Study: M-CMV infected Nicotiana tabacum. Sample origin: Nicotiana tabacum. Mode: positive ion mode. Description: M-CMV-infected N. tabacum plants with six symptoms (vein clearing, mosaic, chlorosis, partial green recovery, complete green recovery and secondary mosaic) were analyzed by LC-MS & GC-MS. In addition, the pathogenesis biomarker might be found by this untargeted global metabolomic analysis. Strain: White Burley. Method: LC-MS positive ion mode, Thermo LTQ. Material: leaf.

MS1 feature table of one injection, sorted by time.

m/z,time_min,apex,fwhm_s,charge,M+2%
952.7,6.25,9.3e3,7,-,-
853.7,6.25,8.4e3,9,-,-
764.5,6.26,3.4e4,2,1,-
910.6,6.26,3.1e4,8,-,-
880.4,6.26,3.0e4,9,-,-
654.2,6.26,2.6e4,4,1,21
206.1,6.26,2.3e4,4,-,-
844.7,6.26,2.1e4,6,-,-
821.8,6.26,1.8e4,6,1,-
921.9,6.26,1.7e4,10,-,-
419.3,6.26,1.7e4,4,-,-
889.9,6.26,1.6e4,7,-,-
659.8,6.26,1.4e4,3,-,-
683.3,6.26,1.4e4,6,-,-
714.5,6.26,1.4e4,2,-,-
637.6,6.26,1.3e4,5,-,-
837.7,6.26,1.3e4,4,-,-
896.0,6.26,1.3e4,6,-,-
754.4,6.26,1.2e4,4,-,-
745.6,6.26,1.2e4,5,-,-
838.6,6.26,1.2e4,10,-,-
856.7,6.26,1.1e4,5,-,-
326.3,6.26,1.1e4,2,-,-
893.4,6.26,1.1e4,3,-,-
758.6,6.26,1.1e4,8,-,-
951.2,6.26,1.0e4,8,-,-
295.5,6.26,9.7e3,4,-,-
428.6,6.26,9.6e3,4,-,-
752.6,6.26,9.6e3,4,-,-
376.3,6.26,9.0e3,11,-,-
445.4,6.26,8.5e3,10,-,-
885.7,6.27,4.5e4,9,1,-
887.8,6.27,3.8e4,10,1,-
906.7,6.27,3.0e4,3,-,-
654.5,6.27,2.8e4,4,1,20
141.0,6.27,2.5e4,7,-,-
802.8,6.27,2.2e4,3,-,-
789.8,6.27,2.2e4,5,-,-
916.3,6.27,1.2e4,9,-,-
861.7,6.27,1.1e4,2,-,-
